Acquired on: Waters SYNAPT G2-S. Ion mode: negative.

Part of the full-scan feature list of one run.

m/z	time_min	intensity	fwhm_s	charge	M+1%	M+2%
191.426	0.79	1.3e3	6	-	-	-
423.004	0.79	1.1e3	4	-	-	-
245.030	0.79	9.2e2	9	-	-	-
191.368	0.79	8.8e2	8	-	-	-
111.243	0.79	7.9e2	4	-	-	-
111.258	0.79	7.3e2	5	-	-	-
265.051	0.79	7.3e2	5	-	-	-
191.230	0.79	6.5e2	4	-	-	-
191.412	0.79	6.2e2	6	-	-	-
391.969	0.79	4.9e2	4	-	-	-
387.018	0.79	3.5e2	6	-	-	-
1181.351	0.80	2.2e3	4	1	59	19
635.012	0.80	1.9e3	4	1	15	-
208.029	0.80	1.9e3	8	-	-	-
650.988	0.80	1.5e3	4	-	-	-
613.025	0.80	9.5e2	4	-	-	-
261.007	0.80	7.3e2	3	-	-	-
191.301	0.80	7.2e2	4	-	-	-
339.033	0.80	6.4e2	6	-	-	-
619.041	0.80	4.8e2	4	-	-	-
301.974	0.80	4.2e2	4	-	-	-
442.985	0.82	3.4e3	7	-	-	-
458.959	0.82	2.2e3	7	-	-	-
391.034	0.82	1.4e3	4	-	-	-
427.012	0.82	1.2e3	5	-	-	-
310.970	0.82	1.1e3	5	-	-	-
184.958	0.82	7.2e2	7	-	-	-
326.944	0.82	5.1e2	7	-	-	-
444.987	0.82	5.1e2	3	-	-	-
279.071	0.82	4.6e2	8	-	-	-
480.941	0.82	4.4e2	5	-	-	-
218.997	0.82	3.2e2	5	-	-	-
271.056	0.84	2.4e3	6	1	13	-
103.039	0.84	2.3e3	4	-	-	-
505.048	0.84	1.8e3	4	-	-	-
489.074	0.84	1.8e3	4	-	-	-
317.051	0.84	1.2e3	6	-	-	-
303.963	0.84	5.7e2	5	-	-	-
213.006	0.84	4.2e2	12	-	-	-
224.024	0.85	4.8e3	3	-	-	-
127.040	0.85	4.2e3	4	-	-	-
271.058	0.85	2.4e3	8	1	13	-
347.041	0.85	1.7e3	3	-	-	-
195.051	0.85	1.7e3	5	-	-	-
267.109	0.85	1.4e3	4	-	-	-
112.040	0.85	1.3e3	3	-	-	-
251.078	0.85	1.3e3	4	-	-	-
140.035	0.85	1.3e3	3	-	-	-
111.045	0.85	1.1e3	3	-	-	-
206.972	0.85	1.0e3	4	-	-	-
200.056	0.85	9.8e2	4	-	-	-
207.015	0.85	6.4e2	7	-	-	-
173.045	0.85	6.2e2	5	-	-	-
295.068	0.85	5.5e2	6	-	-	-
182.997	0.85	5.1e2	12	-	-	-
531.206	0.85	4.7e2	8	-	-	-
145.014	0.87	4.2e3	4	-	-	-
297.120	0.87	3.2e3	4	-	-	-
690.212	0.87	2.9e3	4	-	-	-
187.072	0.87	2.3e3	4	-	-	-
256.094	0.87	2.3e3	4	-	-	-
145.025	0.87	1.0e3	4	-	-	-
397.006	0.87	9.3e2	9	-	-	-
373.038	0.87	7.8e2	4	-	-	-
218.066	0.87	7.5e2	4	-	-	-
359.049	0.87	6.9e2	5	-	-	-
114.056	0.87	3.7e2	5	-	-	-
388.038	0.89	4.4e3	4	-	-	-
210.044	0.89	4.0e3	8	-	-	-
327.073	0.89	3.5e3	6	-	-	-
389.110	0.89	3.1e3	6	-	-	-
174.040	0.89	2.9e3	5	-	-	-
189.981	0.89	2.7e3	3	-	-	-
476.110	0.89	2.6e3	3	-	-	-
362.052	0.89	2.3e3	3	-	-	-
236.023	0.89	2.1e3	4	-	-	-
173.056	0.89	1.9e3	7	-	-	-
300.073	0.89	1.6e3	3	-	-	-
111.019	0.89	1.4e3	3	-	-	-
367.034	0.89	1.3e3	7	-	-	-
313.114	0.89	1.1e3	4	-	-	-
341.147	0.89	1.1e3	6	-	-	-
216.051	0.89	8.2e2	6	-	-	-
184.985	0.89	5.9e2	4	-	-	-
198.041	0.89	4.8e2	5	-	-	-
200.986	0.89	4.8e2	5	-	-	-
390.036	0.89	3.7e2	8	-	-	-
236.059	0.89	3.6e2	4	-	-	-
396.056	0.89	3.3e2	7	-	-	-
329.088	0.91	4.5e3	5	-	-	-
124.040	0.91	3.5e3	3	-	-	-
113.024	0.91	2.8e3	5	-	-	-
160.061	0.91	2.7e3	8	-	-	-
130.050	0.91	2.6e3	6	-	-	-
268.050	0.91	2.6e3	5	-	-	-
244.976	0.91	2.3e3	6	1	12	-
165.019	0.91	2.1e3	7	-	-	-
218.012	0.91	2.0e3	4	-	-	-
131.035	0.91	1.7e3	6	-	-	-
206.048	0.91	1.6e3	6	1	15	-
